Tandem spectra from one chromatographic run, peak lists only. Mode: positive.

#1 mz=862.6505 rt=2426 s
520.507 100
264.269 48
521.512 40
502.498 17
522.513 11
503.496 8
265.273 8
282.277 8
844.623 6

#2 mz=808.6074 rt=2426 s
184.073 100
146.982 44
361.274 27
749.508 27
750.513 26
625.523 17
806.556 14
603.548 12
623.500 10
742.574 10
805.539 9
740.560 9
264.263 7
365.135 6
745.485 6
746.485 6
747.503 6
185.076 5

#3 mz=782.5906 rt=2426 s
184.073 100
146.983 22
599.497 10
361.273 8
723.489 8
724.498 6
337.103 6
469.367 6
600.498 5
125.002 4

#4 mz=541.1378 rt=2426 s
497.289 100
149.044 90
497.322 77
174.131 69
538.393 67
508.862 54
201.150 51
151.129 49
184.019 49
226.958 49
273.186 49
281.062 49
282.287 49
300.055 49
472.103 49
539.391 41
367.190 38

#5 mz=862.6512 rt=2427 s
520.508 100
521.512 45
264.268 45
502.496 17
265.271 9
503.501 9
522.512 6
282.279 6
844.614 5
490.494 4

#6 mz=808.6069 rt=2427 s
184.074 100
146.982 31
625.514 29
750.512 19
749.512 18
361.268 16
506.349 8
626.519 8
806.570 7
387.294 7
683.485 6
747.483 6
627.537 6
365.139 6
126.006 6
805.549 6
350.223 5
628.613 5

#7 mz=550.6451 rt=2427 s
349.213 100
350.215 76
136.061 54
149.105 50
548.610 50
227.178 48
355.332 48
133.086 43
161.136 43
195.098 43
282.003 43
298.351 43
320.258 43
450.384 43
549.112 43
103.040 41
120.078 41
423.112 35

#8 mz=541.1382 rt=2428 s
273.179 100
204.025 76
239.104 76
146.980 73
285.167 73
373.156 73
472.319 73
461.686 70
264.262 67
169.055 64
340.242 64
227.040 61
463.353 61
215.181 58
364.239 58
418.055 58
538.388 58
497.291 48

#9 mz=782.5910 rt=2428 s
184.073 100
146.981 12
599.503 8
600.501 6
724.491 5
723.486 4

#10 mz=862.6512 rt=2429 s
520.509 100
521.512 42
264.269 39
502.497 17
265.269 6
522.516 6
844.622 5
503.502 5
282.279 5

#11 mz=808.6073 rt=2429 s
184.072 100
146.982 47
625.515 47
749.516 42
750.510 22
603.529 16
626.509 15
361.276 14
742.569 13
805.581 11
627.531 10
743.535 9
806.586 8
363.288 8
366.287 7
806.562 7
665.600 7
711.539 7

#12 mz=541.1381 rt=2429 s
264.271 100
149.047 65
538.404 65
261.137 55
256.248 49
346.976 49
200.956 47
197.075 45
418.035 45
299.067 43
135.000 41
539.424 41
176.993 39
184.070 39
536.114 39
498.295 37

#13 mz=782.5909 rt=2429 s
184.074 100
146.983 11
723.495 8
469.362 8
361.275 7
599.501 7
600.507 5
420.331 4

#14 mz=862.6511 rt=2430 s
520.510 100
264.269 47
521.512 42
502.498 18
265.271 8
282.280 8
844.623 6
522.515 6
503.502 5
504.507 5

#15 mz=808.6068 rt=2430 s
184.074 100
146.982 44
749.510 29
361.272 23
626.519 19
750.516 15
623.495 11
365.132 10
203.175 9
603.539 9
387.288 9
748.500 9
743.543 8
628.519 8
621.500 8
281.276 8
625.521 7
628.614 7

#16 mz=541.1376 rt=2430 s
497.306 100
301.056 93
223.059 65
299.057 56
202.167 51
242.201 51
256.254 51
425.229 51
479.298 51
511.814 51
150.048 49
151.070 49
176.993 49
539.364 49
282.283 47
300.186 47
146.981 44
265.272 44

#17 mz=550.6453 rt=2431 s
349.209 100
170.088 64
296.336 62
351.136 44
227.182 41
548.604 41
276.218 36
405.333 36
547.351 36
125.062 34
479.294 34
326.310 31
441.243 31
547.479 26
548.366 26
548.419 26
547.406 25
298.348 23

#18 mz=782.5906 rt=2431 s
184.074 100
146.983 11
599.499 7
469.363 5
336.249 4
387.286 4

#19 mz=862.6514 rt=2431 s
520.509 100
264.269 56
521.511 45
502.498 16
265.272 9
522.515 9
503.499 8
844.616 6
845.615 5

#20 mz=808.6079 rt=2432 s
184.073 100
749.507 40
146.981 32
625.520 29
750.515 26
750.571 13
626.518 11
747.474 11
362.276 10
466.236 9
603.538 9
264.269 8
605.562 8
748.492 7
751.508 7
362.918 7
365.056 7
805.554 7

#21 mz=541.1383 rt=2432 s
300.065 100
264.274 80
358.054 80
360.044 80
299.177 73
313.207 73
497.302 73
271.988 70
539.339 70
169.050 67
261.134 67
281.103 67
511.463 67
265.275 63
439.269 63
538.388 50
349.213 47

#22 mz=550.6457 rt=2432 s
349.209 100
350.211 59
298.345 46
548.423 46
389.316 34
321.246 32
408.248 30
547.409 30
356.330 28
323.125 27
354.314 27
510.268 27

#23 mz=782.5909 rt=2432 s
184.073 100
146.982 18
361.274 8
599.502 6
723.497 6
724.494 6
125.002 5
600.504 5
185.076 4

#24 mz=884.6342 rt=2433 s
441.296 100
442.301 40
437.190 21
469.372 18
429.260 15
439.319 15
881.553 12
328.112 11
882.592 11
555.346 11
770.496 11
423.283 10
486.191 10
508.500 10
459.285 10
878.233 10
443.299 9
816.585 9

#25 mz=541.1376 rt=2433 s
538.393 100
265.270 97
539.447 78
151.019 67
198.081 64
497.300 64
527.326 58
285.093 53
352.225 53
485.362 53
492.272 53
485.307 44

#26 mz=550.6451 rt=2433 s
349.210 100
350.215 92
467.356 78
298.345 70
268.299 65
125.019 62
367.266 62
311.145 59
245.193 57
266.180 57
211.074 54
270.178 54
100.101 51
313.203 51
519.199 51

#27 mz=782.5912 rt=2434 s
184.074 100
146.982 19
599.502 9
723.495 8
361.281 5
104.106 5
129.059 4
389.304 4
577.518 4
724.554 4

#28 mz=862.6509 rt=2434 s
520.509 100
264.268 33
521.512 31
502.497 13
265.270 8
522.518 7
844.618 6
503.500 5
282.279 5

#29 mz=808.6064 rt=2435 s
184.074 100
625.524 65
749.509 59
146.982 54
750.513 28
626.521 21
361.278 19
603.527 18
469.365 15
185.076 14
467.248 14
623.500 13
264.267 12
747.506 12
622.481 11
362.273 11
465.228 10
363.282 10

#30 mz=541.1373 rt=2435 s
539.381 100
92.982 92
174.023 92
158.962 85
435.415 81
474.232 77
537.391 77
169.073 73
330.959 73
523.193 73
283.042 69
221.084 65
538.399 65
283.271 58

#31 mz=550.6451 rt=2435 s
349.213 100
350.207 52
547.489 39
123.043 34
139.034 30
548.503 30
431.280 29
548.335 29
270.246 27
270.282 27
389.320 27
198.970 26
530.018 26
264.272 25
265.110 25
328.313 25
401.265 25
405.317 25

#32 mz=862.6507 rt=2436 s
520.510 100
264.268 40
521.512 37
502.501 15
265.272 10
522.520 6
282.279 6
844.620 6
503.503 5
504.508 5

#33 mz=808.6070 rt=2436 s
184.074 100
146.982 56
749.508 38
625.520 36
750.504 31
361.279 30
626.521 15
747.492 15
806.547 15
806.578 13
393.287 13
742.548 13
362.269 12
185.076 11
622.485 11
506.355 9
751.510 9
627.511 9

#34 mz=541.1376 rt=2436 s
349.203 100
167.058 97
349.982 83
271.176 80
287.010 73
390.958 73
239.096 70
270.292 70
500.471 70
158.966 67
176.988 67
283.046 67
310.139 67
411.049 67
344.994 63
347.988 63
417.065 63
538.636 60

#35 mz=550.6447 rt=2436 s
350.211 100
548.443 83
193.098 52
298.305 52
320.248 52
298.356 50
489.282 48
349.212 46
548.299 46
233.154 43
295.110 43
296.340 43
341.109 43
158.969 41
297.286 41
485.115 33

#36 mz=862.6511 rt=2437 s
520.509 100
521.512 47
264.268 45
502.499 19
265.273 9
522.516 9
503.503 8
282.280 7
844.618 6

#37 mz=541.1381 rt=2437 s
538.515 100
539.350 88
339.232 84
368.185 84
522.911 84
176.994 80
225.077 80
175.132 76
303.062 76
346.973 76
418.040 76
461.337 76
489.911 76
264.263 72
497.292 72
538.390 68

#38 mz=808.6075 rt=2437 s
184.074 100
146.982 53
749.508 38
750.512 24
361.273 19
603.530 17
625.518 14
751.503 14
747.483 11
806.570 10
626.520 10
362.278 9
623.490 9
124.997 8
349.213 7
805.559 7
226.947 7
158.145 6

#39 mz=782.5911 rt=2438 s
184.073 100
146.982 15
723.493 12
599.494 10
185.079 7
361.275 5
577.513 4

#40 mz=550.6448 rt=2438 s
349.215 100
350.227 40
475.363 40
313.189 34
317.171 32
227.958 31
112.086 29
158.966 29
249.106 29
548.124 27
389.324 26
226.113 25
265.146 25
541.352 25
548.352 25
548.479 25
547.391 18

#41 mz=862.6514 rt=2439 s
520.508 100
264.269 44
521.512 42
502.498 19
265.273 9
522.513 8
282.277 7
503.501 5
844.616 5

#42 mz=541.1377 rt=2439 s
539.398 100
537.392 82
497.301 68
538.391 66
301.048 63
539.338 61
195.004 55
367.158 55
148.065 53
361.146 53
176.997 50
253.281 50
281.059 50
379.230 50
505.291 50
523.398 50
149.043 47
265.276 47

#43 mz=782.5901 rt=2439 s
184.074 100
723.498 13
146.983 11
361.277 7
185.081 6
721.499 5
724.493 4
599.497 4
387.279 4

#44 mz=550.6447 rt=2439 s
349.215 100
451.411 41
111.080 40
354.321 40
548.400 40
225.140 38
296.316 36
253.069 34
283.250 34
298.355 34
305.182 34
320.027 34
503.313 34
350.224 33
377.279 33
378.220 33
404.321 33
548.457 26

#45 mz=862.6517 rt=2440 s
520.509 100
264.268 42
521.512 34
502.499 17
265.273 11
503.503 7
522.515 7
844.615 6
282.279 5
504.513 5
538.517 4

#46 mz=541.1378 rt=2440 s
539.331 100
539.405 81
148.065 77
283.053 77
349.242 77
381.277 74
422.343 74
210.145 71
359.037 71
515.351 71
264.270 65
327.230 65
245.156 61
357.363 61
371.151 61
400.234 61
401.333 61
538.501 61

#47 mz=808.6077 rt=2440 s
146.982 100
184.073 77
749.509 61
625.521 36
750.515 22
626.522 20
751.514 19
361.276 18
806.565 17
746.491 17
603.536 16
747.486 14
441.311 12
164.990 12
185.074 12
349.213 12
622.482 11
628.609 11

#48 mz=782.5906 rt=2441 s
184.074 100
146.982 24
723.490 14
599.497 10
724.507 8
361.272 7
185.077 7
337.103 4
125.002 4

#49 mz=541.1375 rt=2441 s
538.397 100
299.069 66
345.980 66
362.034 63
104.104 60
174.125 60
285.137 60
309.156 60
478.371 60
523.338 60
312.138 57
427.186 57
250.158 54
346.979 54
264.268 51
539.357 51
149.057 49
538.350 49

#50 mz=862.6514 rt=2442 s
520.508 100
264.268 48
521.511 45
502.497 17
265.272 10
282.280 9
522.515 8
503.498 6
490.497 6
844.612 5

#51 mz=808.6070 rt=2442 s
146.981 100
184.073 61
749.511 47
625.519 38
750.508 26
626.519 19
747.497 16
806.565 16
751.520 12
162.956 12
361.273 10
805.547 10
746.476 10
743.545 10
206.055 9
748.482 9
804.552 9
627.508 9

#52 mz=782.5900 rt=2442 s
184.073 100
146.983 16
723.496 10
577.526 7
361.273 7
185.073 4

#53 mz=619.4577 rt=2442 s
349.213 100
243.217 22
104.107 20
617.537 19
117.097 18
219.130 18
351.236 18
616.553 18
247.208 17
350.210 17
418.214 17
354.351 16
135.001 16
173.075 16
173.153 16
229.142 16
239.123 15
481.154 15

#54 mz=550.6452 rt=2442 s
349.209 100
350.214 25
163.070 13
235.100 13
489.405 13
174.094 12
296.323 12
395.214 12
547.446 12
111.082 11
407.192 11
461.315 11
547.130 11
354.315 10
547.504 10
548.368 8
548.472 7

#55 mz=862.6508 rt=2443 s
520.507 100
264.268 46
521.510 39
502.498 20
503.500 9
522.516 9
265.272 9
844.618 7
282.279 6

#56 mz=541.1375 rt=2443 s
264.273 100
538.393 100
299.062 89
173.099 67
453.504 67
331.220 64
359.022 64
535.833 64
283.039 61
369.238 58
497.282 58
282.047 56
539.404 56
539.516 56
161.091 53
265.249 53
286.041 53
345.979 53

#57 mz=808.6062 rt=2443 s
184.073 100
146.982 41
625.514 31
749.511 30
626.510 17
806.569 17
361.275 15
750.511 15
603.535 12
747.499 12
742.549 10
751.507 8
133.102 7
226.956 7
469.268 6
387.303 6
269.224 6
349.253 6

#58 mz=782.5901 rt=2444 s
184.073 100
146.982 18
361.275 5
185.075 5
723.494 5
599.496 5
577.522 4
337.105 4
721.508 4
600.502 4

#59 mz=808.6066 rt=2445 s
184.072 100
146.981 67
750.509 36
626.519 28
625.520 26
749.512 23
621.491 14
622.487 13
603.525 12
806.574 11
164.994 10
804.550 10
525.333 9
624.494 8
751.522 8
135.080 8
744.268 8
235.158 7

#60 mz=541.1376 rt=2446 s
538.391 100
135.017 61
264.271 61
539.337 61
149.054 59
299.054 59
301.067 54
350.221 51
369.342 49
470.310 46
539.393 44
300.061 37
283.280 34

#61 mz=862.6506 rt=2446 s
520.510 100
264.269 50
521.515 43
502.498 17
503.503 12
522.515 9
265.272 8
844.618 7
845.621 5
282.281 5
252.269 4

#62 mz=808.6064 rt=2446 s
184.074 100
146.982 77
625.515 41
750.511 34
749.512 34
361.272 23
626.515 20
751.513 17
805.563 12
806.561 11
185.078 10
447.348 10
603.534 8
125.001 8
465.238 8
806.611 8
623.377 7
747.485 7

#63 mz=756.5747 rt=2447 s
184.074 100
146.983 24
361.272 23
697.472 16
698.482 13
573.488 10
551.504 9
147.986 8
310.234 7
362.276 7
754.576 7
226.950 7
337.269 7
363.295 6
201.174 6
308.308 6
307.302 6
614.565 6

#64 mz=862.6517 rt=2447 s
520.509 100
264.269 51
521.513 42
502.498 12
265.272 11
503.503 8
522.515 7

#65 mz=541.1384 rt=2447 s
497.298 100
264.271 69
538.380 64
123.038 55
149.042 55
259.140 52
539.368 52
115.084 50
257.169 50
281.050 50
539.434 50
149.059 48
175.161 48
176.996 48
275.135 48
397.296 48
480.295 48
536.096 48

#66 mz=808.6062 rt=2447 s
184.073 100
146.980 70
749.514 46
625.518 28
806.569 19
603.544 19
750.518 16
626.514 15
185.078 11
387.280 10
361.273 9
446.337 9
621.494 9
805.573 9
325.854 8
748.531 8
362.280 8
627.512 7

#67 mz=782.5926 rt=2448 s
184.074 100
146.982 16
723.488 8
724.498 5
185.078 5

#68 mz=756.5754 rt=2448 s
184.073 100
146.982 16
361.275 12
573.486 11
226.947 9
697.478 9
612.541 6
485.188 6
551.507 6
698.489 6
164.009 5
203.179 5
314.228 4
376.398 4
575.492 4
362.272 4
125.881 4
164.991 4

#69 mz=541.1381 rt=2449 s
254.256 100
268.276 91
495.506 82
508.890 79
321.198 76
287.128 73
149.042 70
229.121 70
265.959 67
420.034 67
129.983 64
226.964 64
539.147 64
123.042 61
200.154 61
243.084 61
513.997 61
538.387 61

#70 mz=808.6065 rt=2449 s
184.073 100
749.508 56
146.981 43
625.520 31
750.515 20
626.525 15
361.272 13
751.518 12
628.529 10
469.356 9
393.301 9
740.565 9
747.494 9
748.499 8
387.292 8
173.800 8
395.248 8
176.149 7

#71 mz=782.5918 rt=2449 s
184.073 100
146.980 16
724.504 9
723.499 8
361.275 7
185.074 5
599.494 5

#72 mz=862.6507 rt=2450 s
520.509 100
264.269 40
521.512 34
502.496 17
265.273 10
503.502 8
522.515 8
252.268 5
282.281 5

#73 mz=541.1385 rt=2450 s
283.260 100
539.395 94
101.058 67
176.067 67
420.042 67
539.586 67
226.849 64
297.292 61
417.042 61
437.317 61
217.128 58
281.053 58
301.057 58
362.023 58
538.405 55
539.349 55
264.265 52
300.056 52

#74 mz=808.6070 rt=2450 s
184.073 100
146.982 95
749.517 50
750.511 47
625.522 30
626.523 18
362.275 16
465.242 13
804.553 12
805.553 12
623.493 11
93.070 11
226.952 11
604.543 10
806.561 10
203.180 10
747.481 10
742.559 10

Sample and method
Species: Homo sapiens
Instrument: maXis
Material: sputum
Clinical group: cystic fibrosis
Method: maXis instrument, HPLC
Dataset: CF sputum HPLC CF v non-CF maxis
Tags: Cystic Fibrosis
MassIVE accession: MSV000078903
